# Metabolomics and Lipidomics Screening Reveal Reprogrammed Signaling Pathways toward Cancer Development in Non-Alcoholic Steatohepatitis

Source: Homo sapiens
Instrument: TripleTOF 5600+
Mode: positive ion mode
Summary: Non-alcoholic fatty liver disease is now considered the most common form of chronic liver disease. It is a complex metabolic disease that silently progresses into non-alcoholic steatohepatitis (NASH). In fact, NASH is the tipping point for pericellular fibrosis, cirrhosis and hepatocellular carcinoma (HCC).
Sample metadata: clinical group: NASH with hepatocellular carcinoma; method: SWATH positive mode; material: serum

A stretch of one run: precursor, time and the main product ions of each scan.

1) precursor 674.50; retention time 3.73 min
m/z | RelativeIntensity
429.0858 | 100
355.0688 | 74
430.0847 | 45
221.0856 | 44
341.0279 | 40
112.8933 | 40
409.3399 | 36
386.8123 | 35
296.0993 | 34
495.3986 | 33
431.0990 | 28
356.0708 | 26
395.3269 | 23
432.0939 | 20
281.0568 | 20
578.5489 | 19
509.9566 | 18
257.9940 | 17
383.3104 | 17
476.7433 | 17
472.0065 | 17
295.1013 | 17

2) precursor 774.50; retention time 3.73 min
m/z | RelativeIntensity
760.2275 | 100
761.2154 | 74
767.6562 | 48
759.2111 | 47
729.6896 | 46
114.8939 | 41
605.5246 | 37
431.0838 | 34
483.3554 | 33
341.0188 | 32
768.6459 | 32
112.8932 | 31
281.0457 | 30
242.0179 | 30
519.8751 | 26
758.2336 | 21
765.6374 | 21
758.1896 | 21
762.5847 | 21
757.7233 | 21
753.6802 | 21
750.3961 | 21

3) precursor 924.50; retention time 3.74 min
m/z | RelativeIntensity
605.5593 | 100
903.8102 | 100
902.6940 | 89
911.2127 | 78
922.0626 | 73
919.5559 | 51
908.7333 | 45
355.0835 | 42
743.6569 | 40
896.8651 | 33
818.4140 | 32
809.8072 | 32
804.3429 | 31
658.8454 | 28
914.8057 | 22
383.8932 | 22
356.0741 | 21
336.9772 | 20
112.8932 | 20
696.4459 | 19
606.5641 | 18
603.5350 | 18

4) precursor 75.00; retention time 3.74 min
m/z | RelativeIntensity
59.0490 | 100
60.0435 | 38
69.0423 | 18
53.0003 | 16
55.0528 | 10
65.0373 | 9
61.0389 | 9
56.0473 | 7
69.0685 | 6
70.0639 | 6
73.0612 | 6
61.0279 | 6
53.0364 | 5
51.0219 | 5
57.0553 | 5

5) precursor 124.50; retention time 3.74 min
m/z | RelativeIntensity
86.0967 | 100
118.0860 | 36
58.0655 | 31
59.0495 | 24
69.0702 | 21
91.0552 | 16
84.0442 | 13
77.0384 | 12
65.0387 | 12
119.0403 | 11
70.0655 | 11
79.0550 | 11
121.0285 | 11
55.0541 | 10
73.0645 | 9
59.0711 | 9
56.0499 | 9
87.1001 | 6
61.0307 | 6
93.0702 | 6
107.0526 | 5
110.0354 | 5

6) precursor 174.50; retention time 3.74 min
m/z | RelativeIntensity
136.0767 | 100
165.0568 | 61
119.0492 | 52
123.0455 | 50
162.1130 | 40
91.0538 | 39
169.0375 | 32
147.0463 | 31
171.1127 | 24
149.0249 | 23
95.0489 | 17
157.0964 | 14
70.0646 | 14
163.0395 | 13
137.0807 | 13
166.0617 | 12
152.0106 | 11
84.0813 | 11
77.0384 | 10
118.0770 | 10
141.0410 | 9
132.1016 | 9

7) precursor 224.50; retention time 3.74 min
m/z | RelativeIntensity
205.1596 | 100
149.0230 | 46
219.1744 | 36
142.0875 | 27
203.0529 | 26
176.0677 | 25
129.0695 | 21
206.1596 | 20
159.0676 | 19
220.1800 | 19
165.0590 | 17
111.1148 | 16
93.0681 | 16
177.1277 | 16
169.0381 | 15
70.0664 | 14
145.1019 | 14
207.0342 | 14
95.0845 | 13
135.1172 | 12
57.0689 | 12
199.1681 | 12

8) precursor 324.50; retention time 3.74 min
m/z | RelativeIntensity
203.0536 | 100
176.0648 | 87
192.0404 | 47
132.1013 | 41
204.0612 | 40
182.0816 | 33
159.0258 | 30
226.0460 | 27
197.9274 | 25
242.0177 | 23
301.1435 | 21
177.0715 | 21
199.1716 | 20
136.0773 | 20
142.9366 | 17
164.9217 | 16
86.0964 | 15
248.0251 | 15
180.8997 | 15
317.1285 | 15
112.8954 | 14
244.0305 | 14

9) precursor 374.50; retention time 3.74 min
m/z | RelativeIntensity
355.0728 | 100
267.0014 | 89
356.0734 | 44
371.1012 | 36
357.0691 | 25
281.0524 | 24
73.0469 | 23
149.0252 | 23
268.0001 | 20
268.9985 | 20
250.9706 | 18
372.1051 | 14
203.0516 | 12
176.0678 | 11
265.0180 | 9
199.9251 | 8
285.0063 | 7
226.0482 | 7
282.0495 | 7
242.0226 | 7
147.0669 | 6
359.0591 | 6

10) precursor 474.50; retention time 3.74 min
m/z | RelativeIntensity
341.0168 | 100
445.1179 | 98
429.0885 | 66
446.1135 | 47
430.0875 | 30
342.0209 | 26
221.0840 | 26
343.0149 | 24
447.1184 | 23
369.1193 | 22
207.0319 | 21
147.0643 | 19
431.0810 | 16
281.0505 | 14
370.1225 | 11
462.1449 | 10
242.0161 | 10
463.1487 | 10
295.1046 | 10
209.0248 | 9
444.1535 | 9
208.0300 | 9

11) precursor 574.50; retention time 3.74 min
m/z | RelativeIntensity
221.0886 | 100
112.8977 | 74
355.0670 | 59
242.0227 | 56
226.0454 | 54
296.1163 | 54
222.0906 | 53
556.1740 | 53
569.5240 | 48
223.0942 | 47
418.9097 | 46
176.0662 | 45
370.1313 | 43
295.1129 | 42
559.3624 | 42
132.0956 | 41
208.0235 | 39
381.2939 | 35
375.8917 | 35
365.9212 | 34
114.8937 | 34
571.5287 | 32

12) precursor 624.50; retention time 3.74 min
m/z | RelativeIntensity
610.1821 | 100
355.0709 | 80
611.1934 | 58
612.1814 | 37
356.0691 | 37
613.1787 | 33
221.0860 | 18
357.0678 | 17
281.0486 | 16
605.5698 | 12
579.5525 | 11
295.1141 | 10
373.1042 | 9
257.9929 | 9
112.8961 | 9
509.9024 | 9
358.0747 | 8
267.0015 | 8
387.1034 | 7
282.0610 | 7
359.0757 | 7
313.2989 | 7

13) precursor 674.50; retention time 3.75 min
m/z | RelativeIntensity
341.0111 | 100
429.0887 | 99
431.0862 | 87
671.5679 | 76
355.0660 | 74
663.4897 | 57
430.0856 | 56
112.8943 | 54
192.0425 | 44
295.1067 | 44
221.0834 | 44
343.0147 | 34
242.0177 | 32
356.0644 | 32
207.0260 | 32
114.8898 | 30
654.5689 | 28
223.0676 | 27
645.4191 | 25
620.7673 | 24
208.0173 | 23
219.0323 | 20

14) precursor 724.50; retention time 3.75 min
m/z | RelativeIntensity
554.7560 | 100
722.1786 | 96
439.3692 | 75
112.8956 | 68
437.3557 | 59
715.1898 | 50
707.7916 | 50
702.5190 | 50
219.0241 | 49
636.6163 | 48
257.9901 | 42
478.9721 | 41
404.6732 | 38
584.5667 | 34
553.7952 | 33
551.5045 | 33
203.0473 | 30
253.2424 | 30
420.6544 | 29
409.3256 | 29
192.0461 | 26
719.4639 | 25

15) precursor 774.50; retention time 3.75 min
m/z | RelativeIntensity
758.2204 | 100
759.2394 | 65
579.5637 | 33
467.3747 | 29
577.5167 | 29
768.6766 | 25
743.6992 | 25
769.7078 | 21
760.2155 | 21
112.8929 | 19
769.6075 | 19
761.2137 | 19
429.0998 | 19
257.9908 | 17
343.0187 | 17
770.7280 | 17
765.4889 | 17
764.5905 | 17
757.6477 | 17
707.7841 | 16
522.4290 | 16
341.0250 | 15

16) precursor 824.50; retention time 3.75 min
m/z | RelativeIntensity
822.7526 | 100
811.7559 | 77
551.5045 | 46
818.4019 | 46
815.6224 | 46
814.7014 | 46
810.7117 | 46
578.5577 | 39
577.5184 | 34
630.8144 | 34
821.6163 | 31
820.7427 | 31
656.4696 | 27
579.5317 | 26
114.8945 | 25
809.7097 | 20
819.6661 | 20
808.6462 | 20
804.6730 | 20
804.9879 | 20
800.7143 | 20
801.4897 | 20

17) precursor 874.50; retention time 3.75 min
m/z | RelativeIntensity
551.5078 | 100
579.5412 | 55
578.5134 | 55
852.8260 | 50
850.7480 | 50
870.6895 | 34
866.8599 | 34
861.7367 | 34
830.3389 | 33
577.5177 | 31
112.8954 | 30
851.8058 | 25
825.5400 | 25
813.7262 | 24
754.4365 | 24
685.6857 | 22
853.8450 | 17
842.5428 | 17
593.4813 | 14
552.5098 | 13
219.0292 | 8
859.5285 | 8

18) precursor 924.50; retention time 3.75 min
m/z | RelativeIntensity
906.4019 | 100
907.6311 | 80
907.2610 | 70
922.0324 | 66
831.5485 | 58
916.7458 | 50
906.2574 | 50
885.7051 | 49
912.7395 | 40
901.7650 | 40
877.1270 | 39
842.7314 | 39
814.7538 | 38
715.6658 | 36
605.5628 | 33
112.8943 | 30
919.8571 | 30
910.2453 | 30
907.8694 | 30
908.7121 | 30
904.8592 | 30
902.7958 | 30

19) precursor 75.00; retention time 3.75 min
m/z | RelativeIntensity
59.0498 | 100
60.0438 | 51
69.0416 | 15
61.0365 | 14
56.0492 | 10
53.0015 | 9
57.0559 | 9
51.0218 | 7
65.0387 | 6
63.0220 | 6
55.0532 | 4

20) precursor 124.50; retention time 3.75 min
m/z | RelativeIntensity
86.0968 | 100
118.0861 | 30
58.0645 | 25
69.0698 | 21
59.0489 | 18
91.0540 | 14
119.0347 | 12
77.0379 | 12
87.0996 | 11
65.0381 | 11
70.0656 | 10
121.0293 | 9
55.0535 | 9
73.0642 | 9
84.0441 | 8
79.0554 | 8
109.0089 | 7
59.0716 | 7
56.0491 | 7
114.0660 | 6
116.0726 | 5
85.0611 | 4

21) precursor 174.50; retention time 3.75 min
m/z | RelativeIntensity
136.0756 | 100
91.0534 | 59
123.0438 | 55
119.0487 | 51
165.0558 | 46
162.1135 | 25
95.0481 | 25
77.0376 | 19
169.0354 | 18
147.0446 | 18
149.0245 | 16
84.0789 | 14
137.0786 | 13
157.0982 | 13
70.0648 | 13
171.1132 | 12
107.0478 | 9
166.0618 | 9
93.0648 | 8
141.0416 | 8
120.0523 | 8
69.0679 | 8

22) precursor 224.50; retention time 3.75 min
m/z | RelativeIntensity
205.1585 | 100
149.0244 | 53
203.0549 | 49
220.1840 | 37
219.1764 | 34
129.0705 | 28
142.0863 | 26
205.0712 | 25
176.0650 | 23
70.0664 | 22
203.1443 | 22
206.1644 | 20
217.1934 | 19
207.1738 | 19
177.1292 | 18
57.0705 | 17
145.1022 | 17
149.1320 | 16
177.0578 | 16
159.0680 | 15
153.1039 | 15
169.0358 | 15

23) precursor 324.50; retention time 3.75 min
m/z | RelativeIntensity
176.0646 | 100
203.0556 | 63
192.0406 | 46
226.0477 | 46
132.1030 | 36
301.1429 | 27
197.9291 | 26
199.1672 | 25
182.0826 | 25
204.0628 | 24
136.0775 | 21
159.0283 | 20
321.9072 | 20
174.9988 | 19
165.0537 | 19
164.9173 | 15
112.8955 | 15
196.8725 | 14
98.9827 | 13
96.9233 | 13
111.1194 | 13
293.8677 | 12

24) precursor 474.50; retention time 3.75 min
m/z | RelativeIntensity
341.0181 | 100
445.1195 | 94
429.0868 | 57
446.1181 | 42
342.0213 | 42
221.0826 | 30
430.0910 | 23
343.0175 | 23
147.0663 | 21
207.0345 | 21
431.0875 | 20
369.1221 | 19
447.1229 | 17
371.1220 | 15
459.1710 | 14
295.1097 | 14
462.1484 | 13
226.0490 | 11
463.1475 | 11
448.1257 | 11
281.0555 | 10
73.0466 | 10

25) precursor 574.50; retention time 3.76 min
m/z | RelativeIntensity
192.0431 | 100
557.7867 | 82
435.8682 | 65
559.4890 | 64
365.9380 | 59
226.0494 | 53
221.0849 | 49
176.0656 | 49
415.8945 | 47
562.5530 | 46
112.8946 | 41
222.0892 | 41
451.8996 | 37
552.5048 | 36
207.0348 | 33
447.9117 | 33
223.0836 | 32
398.9040 | 31
361.0854 | 29
254.8285 | 28
571.2178 | 28
571.4946 | 28

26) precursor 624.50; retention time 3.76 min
m/z | RelativeIntensity
610.1815 | 100
611.1769 | 72
355.0687 | 63
612.1836 | 44
613.2017 | 22
221.0848 | 22
356.0724 | 19
266.9969 | 15
357.0675 | 13
614.1754 | 12
400.9878 | 10
603.4791 | 10
222.0871 | 7
415.0338 | 7
282.0548 | 7
281.0483 | 6
467.3756 | 6
192.0372 | 6
616.1802 | 5
112.8938 | 5
358.0728 | 5
114.8904 | 5

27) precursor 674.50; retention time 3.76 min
m/z | RelativeIntensity
429.0859 | 100
341.0136 | 77
430.0757 | 43
221.0843 | 41
431.0807 | 36
242.0201 | 34
672.4644 | 34
654.5391 | 33
356.0686 | 33
207.0271 | 31
112.8945 | 31
667.2049 | 22
663.5184 | 22
662.5076 | 22
445.1297 | 21
355.0688 | 21
527.8159 | 20
479.3737 | 19
459.9528 | 19
443.9097 | 18
281.0479 | 18
343.0179 | 18

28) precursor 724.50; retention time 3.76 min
m/z | RelativeIntensity
707.7875 | 100
242.0182 | 81
112.8970 | 76
715.6502 | 75
709.6936 | 50
703.5745 | 50
649.4936 | 48
649.8320 | 48
509.4654 | 42
439.3276 | 39
721.1956 | 38
721.7266 | 38
718.8915 | 38
692.5192 | 37
691.5681 | 37
114.8933 | 33
176.0617 | 31
465.0399 | 30
220.0377 | 28
712.6010 | 25
512.8050 | 21
226.0475 | 21

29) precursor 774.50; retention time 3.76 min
m/z | RelativeIntensity
758.2186 | 100
760.2341 | 53
437.0808 | 34
764.5978 | 23
759.2061 | 23
754.5584 | 23
242.0331 | 23
507.4401 | 19
606.5881 | 16
589.7678 | 15
272.8076 | 14
762.2021 | 12
760.1605 | 12
484.3896 | 9
467.3786 | 9
219.0291 | 6
761.5667 | 6
112.8971 | 6
551.5042 | 5
507.3733 | 5
496.8106 | 5
96.9160 | 4

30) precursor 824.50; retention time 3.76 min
m/z | RelativeIntensity
773.6450 | 100
549.5028 | 89
813.6537 | 82
822.7414 | 82
799.1880 | 54
698.5043 | 50
536.5708 | 50
112.8964 | 46
242.0204 | 45
794.7587 | 40
686.9189 | 37
569.9158 | 34
551.5023 | 33
114.8947 | 31
415.0268 | 29
356.0766 | 27
783.9389 | 27
677.7520 | 25
650.8980 | 24
258.0087 | 23
544.8417 | 22
355.0620 | 18
